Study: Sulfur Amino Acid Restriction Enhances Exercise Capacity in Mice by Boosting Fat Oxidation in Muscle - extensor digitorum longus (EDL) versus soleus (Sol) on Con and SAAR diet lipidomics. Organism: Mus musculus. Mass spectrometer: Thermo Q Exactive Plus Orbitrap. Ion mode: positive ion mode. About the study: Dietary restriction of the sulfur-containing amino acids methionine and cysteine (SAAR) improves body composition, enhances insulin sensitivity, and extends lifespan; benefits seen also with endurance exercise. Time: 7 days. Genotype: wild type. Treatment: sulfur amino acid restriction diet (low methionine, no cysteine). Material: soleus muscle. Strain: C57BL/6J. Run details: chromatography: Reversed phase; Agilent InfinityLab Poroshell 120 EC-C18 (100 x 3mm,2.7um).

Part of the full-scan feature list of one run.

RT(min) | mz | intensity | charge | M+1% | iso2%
9.04 | 750.441 | 3.7e5 | - | - | -
9.04 | 695.412 | 3.6e5 | - | - | -
9.04 | 494.456 | 3.5e5 | - | - | -
9.06 | 512.430 | 6.7e5 | 1 | 32 | -
9.06 | 508.472 | 6.3e5 | 1 | 32 | -
9.06 | 438.394 | 3.9e5 | - | - | -
9.08 | 277.213 | 1.5e6 | 1 | 16 | -
9.08 | 464.313 | 1.3e6 | 1 | 26 | -
9.08 | 433.331 | 6.0e5 | - | - | -
9.08 | 255.231 | 5.6e5 | - | - | -
9.08 | 582.340 | 3.9e5 | - | - | -
9.11 | 540.447 | 1.6e6 | 1 | 29 | -
9.11 | 357.278 | 1.4e6 | 1 | 24 | -
9.11 | 426.394 | 9.3e5 | 1 | 32 | -
9.11 | 654.397 | 8.0e5 | - | - | -
9.11 | 822.499 | 5.8e5 | 1 | 43 | -
9.11 | 828.603 | 3.6e5 | - | - | -
9.13 | 393.336 | 1.0e6 | 1 | 21 | -
9.13 | 402.336 | 8.9e5 | - | - | -
9.13 | 604.360 | 8.3e5 | 1 | 29 | -
9.13 | 348.289 | 6.0e5 | - | - | -
9.13 | 341.208 | 5.0e5 | - | - | -
9.13 | 730.566 | 4.6e5 | - | - | -
9.13 | 472.399 | 4.3e5 | - | - | -
9.15 | 325.213 | 1.7e6 | 1 | 21 | -
9.15 | 333.315 | 8.5e5 | 1 | 28 | -
9.15 | 337.346 | 5.9e5 | - | - | -
9.15 | 622.407 | 5.7e5 | - | - | -
9.15 | 324.232 | 5.0e5 | - | - | -
9.15 | 670.509 | 4.7e5 | - | - | -
9.15 | 813.572 | 4.3e5 | 2 | 77 | -
9.18 | 362.185 | 3.3e6 | 1 | 21 | -
9.18 | 263.236 | 2.9e6 | 1 | 21 | -
9.18 | 784.577 | 5.8e5 | 1 | 43 | -
9.18 | 562.326 | 5.0e5 | - | - | -
9.18 | 403.305 | 3.5e5 | - | - | -
9.20 | 566.345 | 3.3e6 | 1 | 29 | -
9.20 | 420.331 | 2.9e6 | 1 | 23 | -
9.20 | 804.488 | 9.4e5 | 1 | 41 | -
9.20 | 425.287 | 8.4e5 | - | - | -
9.20 | 644.391 | 6.1e5 | 1 | 40 | -
9.20 | 427.389 | 4.6e5 | - | - | -
9.20 | 379.237 | 4.5e5 | - | - | -
9.20 | 326.313 | 3.4e5 | - | - | -
9.22 | 443.392 | 7.2e5 | - | - | -
9.22 | 694.428 | 5.5e5 | 1 | 42 | -
9.22 | 413.208 | 4.6e5 | - | - | -
9.22 | 282.279 | 4.0e5 | - | - | -
9.25 | 259.242 | 2.5e6 | 1 | 20 | -
9.25 | 421.367 | 2.4e6 | 1 | 28 | -
9.25 | 496.420 | 2.2e6 | 1 | 25 | -
9.25 | 315.174 | 1.6e6 | 1 | 20 | -
9.25 | 468.441 | 1.1e6 | 1 | 29 | -
9.25 | 480.404 | 7.0e5 | 1 | 30 | -
9.25 | 389.268 | 6.8e5 | - | - | -
9.25 | 769.546 | 6.5e5 | 2 | 63 | -
9.25 | 686.540 | 5.5e5 | - | - | -
9.27 | 269.247 | 1.8e6 | 1 | 22 | -
9.27 | 650.402 | 1.3e6 | 1 | 34 | -
9.27 | 363.206 | 1.0e6 | 1 | 27 | -
9.27 | 697.644 | 1.0e6 | 1 | 49 | -
9.27 | 740.551 | 8.7e5 | 1 | 41 | -
9.27 | 660.423 | 7.5e5 | 1 | 37 | -
9.27 | 626.483 | 6.0e5 | - | - | -
9.27 | 337.273 | 5.0e5 | - | - | -
9.27 | 451.378 | 4.5e5 | - | - | -
9.27 | 345.206 | 4.4e5 | - | - | -
9.27 | 554.477 | 4.2e5 | - | - | -
9.27 | 253.158 | 3.9e5 | - | - | -
9.29 | 370.367 | 1.6e6 | 1 | 25 | -
9.29 | 452.446 | 1.6e6 | 1 | 31 | -
9.29 | 398.398 | 1.3e6 | 1 | 29 | -
9.29 | 634.407 | 7.7e5 | 1 | 43 | -
9.29 | 403.284 | 6.1e5 | - | - | -
9.29 | 747.533 | 5.6e5 | 2 | 80 | -
9.29 | 790.509 | 4.9e5 | 1 | 51 | -
9.29 | 311.200 | 4.6e5 | - | - | -
9.29 | 580.361 | 4.2e5 | - | - | -
9.29 | 335.330 | 3.9e5 | - | - | -
9.32 | 295.263 | 1.2e6 | 1 | 22 | -
9.32 | 300.289 | 1.1e6 | - | - | -
9.32 | 253.195 | 7.5e5 | 1 | 22 | -
9.32 | 347.294 | 7.3e5 | - | - | -
9.32 | 712.454 | 6.1e5 | 1 | 44 | -
9.32 | 379.284 | 5.0e5 | - | - | -
9.32 | 304.263 | 5.0e5 | - | - | -
9.32 | 876.661 | 4.0e5 | 1 | 46 | -
9.32 | 547.259 | 3.6e5 | - | - | -
9.32 | 321.182 | 3.4e5 | - | - | -
9.34 | 674.438 | 7.0e5 | 1 | 45 | -
9.34 | 642.515 | 6.8e5 | 1 | 40 | -
9.34 | 504.306 | 6.0e5 | - | - | -
9.34 | 652.419 | 5.5e5 | - | - | -
9.34 | 775.666 | 4.5e5 | - | - | -
9.34 | 812.506 | 4.1e5 | - | - | -
9.34 | 457.350 | 3.8e5 | - | - | -
9.34 | 816.718 | 3.5e5 | - | - | -
9.36 | 405.333 | 2.3e6 | 1 | 20 | -
9.36 | 739.595 | 2.2e6 | 1 | 45 | 12
9.36 | 452.394 | 2.2e6 | - | - | -
9.36 | 696.525 | 1.2e6 | 1 | 35 | -
9.36 | 496.472 | 1.1e6 | 1 | 31 | -
9.36 | 365.341 | 9.6e5 | 1 | 23 | -
9.36 | 522.488 | 9.5e5 | 1 | 36 | -
9.36 | 550.386 | 7.0e5 | 1 | 41 | -
9.36 | 347.330 | 6.0e5 | - | - | -
9.36 | 725.520 | 5.8e5 | 2 | 92 | -
9.36 | 425.398 | 5.5e5 | - | - | -
9.36 | 386.126 | 3.5e5 | - | - | -
9.36 | 828.502 | 3.4e5 | - | - | -
9.39 | 510.488 | 2.4e6 | 1 | 32 | -
9.39 | 445.365 | 9.3e5 | 1 | 29 | -
9.39 | 524.503 | 9.1e5 | 1 | 36 | -
9.39 | 582.457 | 5.9e5 | - | - | -
9.39 | 832.635 | 4.4e5 | - | - | -
9.39 | 311.255 | 4.0e5 | - | - | -
9.41 | 440.409 | 2.2e6 | 1 | 28 | -
9.41 | 341.305 | 1.7e6 | 1 | 19 | -
9.41 | 253.252 | 1.5e6 | 1 | 17 | -
9.41 | 703.507 | 8.4e5 | 2 | 61 | -
9.41 | 277.213 | 7.7e5 | - | - | -
9.41 | 257.190 | 5.9e5 | - | - | -
9.41 | 277.252 | 5.6e5 | - | - | -
9.43 | 720.468 | 1.9e6 | 1 | 44 | 12
9.43 | 465.274 | 1.5e6 | 1 | 30 | -
9.43 | 608.356 | 1.2e6 | 1 | 28 | -
9.43 | 522.356 | 1.0e6 | 1 | 31 | -
9.43 | 518.369 | 8.2e5 | - | - | -
9.43 | 405.372 | 7.1e5 | 1 | 27 | -
9.43 | 505.329 | 6.6e5 | 1 | 34 | -
9.43 | 435.383 | 5.8e5 | - | - | -
9.43 | 618.376 | 4.2e5 | - | - | -
9.43 | 351.362 | 4.0e5 | - | - | -
9.43 | 471.274 | 3.9e5 | - | - | -
9.43 | 481.436 | 3.5e5 | - | - | -
9.46 | 598.489 | 7.2e5 | - | - | -
9.46 | 524.467 | 6.5e5 | 1 | 33 | -
9.46 | 592.361 | 5.1e5 | - | - | -
9.46 | 510.452 | 5.0e5 | - | - | -
9.46 | 552.499 | 3.8e5 | - | - | -
9.48 | 283.205 | 3.4e6 | 1 | 22 | -
9.48 | 652.499 | 1.4e6 | 1 | 32 | -
9.48 | 347.258 | 1.1e6 | 1 | 24 | -
9.48 | 527.311 | 9.3e5 | 1 | 32 | -
9.48 | 681.494 | 6.9e5 | 2 | 76 | -
9.48 | 437.398 | 5.7e5 | - | - | -
9.48 | 453.394 | 5.5e5 | - | - | -
9.48 | 788.609 | 4.9e5 | 1 | 55 | -
9.48 | 632.392 | 4.7e5 | 1 | 38 | -
9.48 | 542.478 | 4.6e5 | - | - | -
9.48 | 331.164 | 4.2e5 | - | - | -
9.48 | 495.441 | 4.2e5 | - | - | -
9.48 | 610.372 | 4.1e5 | - | - | -
9.48 | 323.240 | 3.4e5 | - | - | -
9.50 | 654.332 | 2.2e6 | 1 | 34 | -
9.50 | 637.305 | 1.9e6 | 1 | 36 | -
9.50 | 595.376 | 1.3e6 | 1 | 36 | -
9.50 | 315.252 | 1.2e6 | 1 | 20 | -
9.50 | 307.203 | 1.2e6 | 1 | 23 | -
9.50 | 325.156 | 5.6e5 | - | - | -
9.50 | 337.234 | 5.0e5 | - | - | -
9.50 | 888.523 | 4.8e5 | - | - | -
9.50 | 725.424 | 3.6e5 | 1 | 45 | -
9.53 | 870.548 | 2.5e6 | 1 | 49 | 13
9.53 | 679.418 | 1.5e6 | 1 | 37 | -
9.53 | 408.368 | 1.4e6 | - | - | -
9.53 | 852.538 | 1.0e6 | 1 | 54 | -
9.53 | 391.341 | 9.2e5 | - | - | -
9.53 | 413.323 | 9.2e5 | - | - | -
9.53 | 475.376 | 9.0e5 | - | - | -
9.53 | 806.505 | 9.0e5 | 1 | 46 | -
9.53 | 354.336 | 7.1e5 | - | - | -
9.53 | 336.326 | 6.2e5 | - | - | -
9.53 | 538.431 | 5.0e5 | - | - | -
9.53 | 493.425 | 4.7e5 | - | - | -
9.53 | 580.530 | 4.4e5 | - | - | -
9.53 | 874.520 | 4.4e5 | - | - | -
9.53 | 659.287 | 4.4e5 | - | - | -
9.53 | 423.214 | 4.1e5 | - | - | -
9.53 | 621.391 | 3.9e5 | - | - | -
9.55 | 267.210 | 3.1e6 | 1 | 21 | -
9.55 | 892.531 | 1.2e6 | 1 | 52 | -
9.55 | 376.318 | 9.5e5 | - | - | -
9.55 | 930.570 | 8.6e5 | 1 | 54 | -
9.55 | 659.481 | 7.2e5 | 2 | 64 | -
9.55 | 278.245 | 6.9e5 | - | - | -
9.55 | 269.190 | 6.6e5 | - | - | -
9.55 | 417.336 | 6.1e5 | - | - | -
9.55 | 645.388 | 6.1e5 | - | - | -
9.55 | 267.151 | 5.7e5 | - | - | -
9.55 | 349.271 | 5.5e5 | - | - | -
9.55 | 295.206 | 5.2e5 | - | - | -
9.55 | 345.180 | 4.5e5 | - | - | -
9.55 | 457.329 | 4.1e5 | - | - | -
9.55 | 811.460 | 3.9e5 | 1 | 53 | -
9.55 | 479.409 | 3.7e5 | - | - | -
9.57 | 419.349 | 1.1e6 | 1 | 26 | -
9.57 | 367.357 | 8.8e5 | 1 | 26 | -
9.57 | 326.305 | 7.3e5 | - | - | -
9.57 | 451.303 | 5.2e5 | - | - | -
9.57 | 483.271 | 5.1e5 | - | - | -
9.57 | 446.347 | 5.1e5 | - | - | -
9.57 | 678.469 | 4.8e5 | 1 | 43 | -
9.57 | 912.559 | 4.4e5 | 1 | 52 | -
9.57 | 914.575 | 4.2e5 | 1 | 62 | -
9.57 | 896.564 | 4.1e5 | 1 | 55 | -
9.57 | 533.418 | 4.0e5 | - | - | -
9.57 | 838.124 | 3.8e5 | - | - | -
9.57 | 504.411 | 3.7e5 | - | - | -
9.60 | 317.247 | 2.3e6 | 1 | 22 | -
9.60 | 481.425 | 1.3e6 | 1 | 34 | -
9.60 | 608.473 | 1.3e6 | 1 | 33 | -
9.60 | 554.463 | 9.4e5 | - | - | -
9.60 | 637.468 | 6.7e5 | 2 | 79 | -
9.60 | 700.441 | 5.3e5 | - | - | -
9.60 | 744.583 | 4.7e5 | 1 | 49 | -
9.60 | 355.320 | 3.9e5 | - | - | -
9.62 | 498.452 | 1.3e6 | 1 | 38 | -
9.62 | 335.294 | 7.5e5 | 1 | 27 | -
9.62 | 372.347 | 4.9e5 | - | - | -
9.64 | 503.407 | 1.2e6 | - | - | -
9.64 | 510.392 | 4.1e5 | - | - | -
9.64 | 846.549 | 3.6e5 | 1 | 51 | -
9.64 | 828.537 | 3.6e5 | - | - | -
9.67 | 291.268 | 2.2e6 | 1 | 22 | -
9.67 | 538.387 | 1.9e6 | 1 | 25 | -
9.67 | 458.384 | 1.7e6 | 1 | 26 | -
9.67 | 615.455 | 7.7e5 | 2 | 56 | -
9.67 | 429.321 | 6.9e5 | 1 | 27 | -
9.67 | 494.405 | 6.0e5 | - | - | -
9.67 | 560.369 | 4.6e5 | - | - | -
9.67 | 417.409 | 4.2e5 | - | - | -
9.67 | 309.315 | 3.4e5 | - | - | -
9.69 | 337.213 | 2.5e6 | 1 | 22 | -
9.69 | 323.198 | 1.4e6 | 1 | 22 | -
9.69 | 435.419 | 1.3e6 | 1 | 30 | -
9.69 | 281.190 | 9.6e5 | 1 | 21 | -
9.69 | 369.336 | 9.4e5 | 1 | 21 | -
9.69 | 475.412 | 8.4e5 | 1 | 28 | -
9.69 | 297.221 | 8.1e5 | - | - | -
9.69 | 315.232 | 7.8e5 | - | - | -
9.69 | 673.420 | 5.7e5 | 1 | 52 | -
9.69 | 700.557 | 5.3e5 | 1 | 37 | -
9.69 | 466.249 | 5.1e5 | - | - | -
9.69 | 332.258 | 4.3e5 | - | - | -
9.69 | 540.462 | 4.1e5 | - | - | -
9.69 | 470.420 | 4.1e5 | - | - | -
9.69 | 463.339 | 3.8e5 | - | - | -
9.69 | 568.493 | 3.6e5 | - | - | -
9.69 | 431.350 | 3.5e5 | - | - | -
9.69 | 471.346 | 3.4e5 | - | - | -
9.71 | 369.297 | 1.4e6 | 1 | 16 | -
9.71 | 318.242 | 1.0e6 | 1 | 23 | -
9.71 | 270.279 | 9.0e5 | - | - | -
9.71 | 510.436 | 8.8e5 | 1 | 23 | -
9.71 | 309.218 | 7.0e5 | 1 | 21 | -
9.71 | 700.454 | 6.3e5 | 1 | 39 | -
9.71 | 505.423 | 4.8e5 | - | - | -
9.71 | 687.603 | 4.2e5 | 1 | 52 | -
9.71 | 270.229 | 4.2e5 | - | - | -
9.71 | 359.195 | 3.9e5 | - | - | -
9.71 | 714.470 | 3.8e5 | - | - | -
9.71 | 854.518 | 3.6e5 | 1 | 46 | -
9.74 | 347.315 | 1.4e6 | 1 | 20 | -
9.74 | 593.442 | 5.8e5 | 2 | 67 | -
9.74 | 364.342 | 5.8e5 | - | - | -
9.76 | 313.273 | 3.0e6 | 1 | 20 | -
9.76 | 281.247 | 2.0e6 | 1 | 18 | -
9.76 | 353.266 | 1.9e6 | 1 | 17 | -
9.76 | 564.447 | 9.4e5 | 1 | 38 | -
9.76 | 331.284 | 9.4e5 | - | - | -
9.76 | 790.510 | 6.7e5 | 1 | 55 | -
9.76 | 449.398 | 4.5e5 | - | - | -
9.76 | 299.258 | 4.2e5 | - | - | -
9.78 | 327.229 | 2.0e6 | 1 | 21 | -
9.78 | 251.046 | 1.1e6 | - | - | -
9.78 | 468.441 | 9.9e5 | 1 | 33 | -
9.78 | 679.634 | 3.5e5 | - | - | -
9.80 | 451.414 | 9.5e5 | 1 | 31 | -
9.80 | 656.530 | 5.8e5 | - | - | -
9.80 | 391.203 | 5.4e5 | - | - | -
9.80 | 571.429 | 5.2e5 | 2 | 80 | -
9.80 | 433.403 | 3.7e5 | - | - | -
9.83 | 282.279 | 3.0e6 | 1 | 20 | -
9.83 | 291.195 | 1.6e6 | 1 | 19 | -
9.83 | 466.329 | 1.4e6 | 1 | 24 | -
9.83 | 555.242 | 8.9e5 | 1 | 36 | -
9.83 | 304.261 | 6.3e5 | - | - | -
9.83 | 345.278 | 4.4e5 | - | - | -
9.83 | 450.379 | 4.0e5 | - | - | -
9.83 | 455.334 | 3.8e5 | - | - | -
9.85 | 699.603 | 2.1e6 | 1 | 45 | -
9.85 | 482.420 | 1.6e6 | 1 | 31 | -
9.85 | 295.299 | 8.4e5 | 1 | 22 | -
9.85 | 293.283 | 7.0e5 | - | - | -
9.85 | 577.224 | 4.4e5 | - | - | -
9.85 | 473.396 | 4.1e5 | - | - | -
9.85 | 379.281 | 3.7e5 | - | - | -
9.87 | 466.410 | 8.6e5 | - | - | -
9.87 | 721.585 | 8.6e5 | 1 | 47 | -
9.87 | 698.541 | 7.7e5 | - | - | -
9.87 | 786.593 | 5.1e5 | - | - | -
9.87 | 549.415 | 5.0e5 | 2 | 51 | -
9.87 | 752.485 | 4.4e5 | - | - | -
9.90 | 520.420 | 6.9e5 | 1 | 27 | -
9.90 | 433.366 | 3.9e5 | - | - | -
9.92 | 325.271 | 9.9e5 | - | - | -
9.92 | 489.391 | 4.7e5 | - | - | -
9.92 | 480.441 | 4.6e5 | 1 | 37 | -
9.94 | 381.372 | 2.8e6 | 1 | 25 | -
9.94 | 608.404 | 9.4e5 | 1 | 37 | 30
9.94 | 790.559 | 8.8e5 | 1 | 48 | -
9.94 | 251.236 | 6.8e5 | - | - | -
9.94 | 303.289 | 6.2e5 | - | - | -
9.94 | 612.504 | 5.8e5 | 1 | 32 | -
9.97 | 586.423 | 2.1e6 | 1 | 37 | 28
9.97 | 257.226 | 2.1e6 | 1 | 20 | -
9.97 | 484.435 | 1.8e6 | 1 | 33 | -
9.97 | 806.553 | 1.0e6 | 1 | 46 | -
9.97 | 654.514 | 8.6e5 | - | - | -
9.97 | 359.294 | 6.7e5 | - | - | -
9.97 | 347.195 | 5.2e5 | - | - | -
9.99 | 365.340 | 2.5e6 | 1 | 27 | -
9.99 | 754.738 | 1.8e6 | 1 | 45 | -
9.99 | 782.771 | 1.5e6 | 1 | 53 | -
9.99 | 742.566 | 8.3e5 | 1 | 40 | -
9.99 | 726.706 | 5.9e5 | 1 | 57 | -
9.99 | 284.294 | 5.6e5 | - | - | -
9.99 | 826.759 | 5.5e5 | 1 | 53 | -
9.99 | 763.702 | 5.4e5 | 1 | 50 | -
9.99 | 840.775 | 4.7e5 | 1 | 67 | -
9.99 | 357.299 | 4.3e5 | - | - | -
9.99 | 527.402 | 4.2e5 | - | - | -
9.99 | 550.519 | 4.1e5 | - | - | -
9.99 | 798.764 | 3.8e5 | - | - | -
10.01 | 777.718 | 9.0e5 | 1 | 47 | -
10.01 | 663.638 | 4.3e5 | - | - | -
10.01 | 645.626 | 4.0e5 | - | - | -
10.01 | 770.733 | 3.6e5 | - | - | -
10.04 | 349.309 | 1.1e6 | 1 | 29 | -
10.04 | 625.586 | 1.1e6 | 1 | 48 | -
10.04 | 647.569 | 4.1e5 | - | - | -
10.06 | 783.671 | 2.0e6 | 1 | 56 | 18
10.06 | 797.686 | 1.5e6 | 1 | 49 | 12
10.06 | 283.205 | 1.3e6 | 1 | 18 | -
10.06 | 422.383 | 6.9e5 | - | - | -
10.06 | 702.208 | 5.3e5 | 1 | 45 | -
10.06 | 760.691 | 5.1e5 | 1 | 48 | 37
10.06 | 410.398 | 4.5e5 | - | - | -
10.06 | 476.394 | 4.4e5 | - | - | -
10.06 | 811.701 | 3.8e5 | 1 | 52 | -
10.08 | 683.608 | 3.1e6 | 1 | 57 | -
10.08 | 665.596 | 2.8e6 | 1 | 57 | 16
10.08 | 319.262 | 2.1e6 | 1 | 23 | -
10.08 | 384.325 | 2.0e6 | 1 | 29 | -
10.08 | 718.644 | 1.6e6 | 1 | 48 | 16
10.08 | 818.733 | 1.5e6 | 1 | 55 | 20
10.08 | 406.309 | 1.5e6 | 1 | 45 | -
10.08 | 846.728 | 1.4e6 | 1 | 48 | 15
10.08 | 790.702 | 1.4e6 | 1 | 70 | -
10.08 | 854.553 | 9.6e5 | 1 | 48 | -
10.08 | 860.743 | 9.2e5 | 1 | 59 | 18
10.08 | 732.660 | 6.4e5 | 1 | 57 | -
10.08 | 568.477 | 6.0e5 | 1 | 34 | -
10.08 | 701.023 | 5.9e5 | 1 | 47 | -
10.08 | 297.221 | 5.8e5 | - | - | -
10.08 | 486.451 | 3.9e5 | - | - | -
10.08 | 405.356 | 3.7e5 | - | - | -
10.08 | 493.415 | 3.7e5 | - | - | -
10.08 | 337.213 | 3.6e5 | - | - | -
10.11 | 739.573 | 1.5e6 | 1 | 47 | -
10.11 | 698.542 | 1.1e6 | 1 | 35 | -
10.11 | 610.488 | 8.2e5 | - | - | -
10.11 | 510.487 | 6.7e5 | 1 | 51 | -
10.11 | 379.393 | 5.5e5 | - | - | -
10.11 | 832.712 | 4.9e5 | 1 | 54 | -
10.11 | 379.201 | 4.1e5 | - | - | -
10.13 | 435.382 | 4.9e5 | - | - | -
10.13 | 834.729 | 3.7e5 | 1 | 59 | -
10.15 | 552.402 | 2.9e6 | 1 | 31 | -
10.15 | 310.154 | 2.0e6 | 1 | 25 | -
10.15 | 948.718 | 7.2e5 | 1 | 54 | -
10.17 | 283.262 | 3.3e6 | 1 | 20 | -
10.17 | 310.310 | 1.2e6 | 1 | 22 | -
10.17 | 463.414 | 1.1e6 | 1 | 37 | -
10.17 | 804.488 | 8.9e5 | 1 | 50 | -
10.17 | 491.399 | 7.8e5 | 1 | 51 | -
10.17 | 790.508 | 7.0e5 | 1 | 55 | -
10.17 | 327.289 | 6.6e5 | - | - | -
10.17 | 518.405 | 4.1e5 | - | - | -
10.17 | 881.572 | 4.1e5 | - | - | -
10.17 | 477.383 | 3.5e5 | - | - | -
10.20 | 408.307 | 2.5e6 | 1 | 27 | -
10.20 | 485.430 | 1.4e6 | 1 | 35 | -
10.20 | 838.558 | 1.0e6 | 1 | 53 | -
10.20 | 473.430 | 6.2e5 | - | - | -
10.20 | 459.415 | 4.4e5 | - | - | -
10.20 | 266.172 | 3.4e5 | - | - | -
10.22 | 325.309 | 2.1e6 | 1 | 22 | -
10.22 | 365.302 | 1.5e6 | 1 | 21 | -
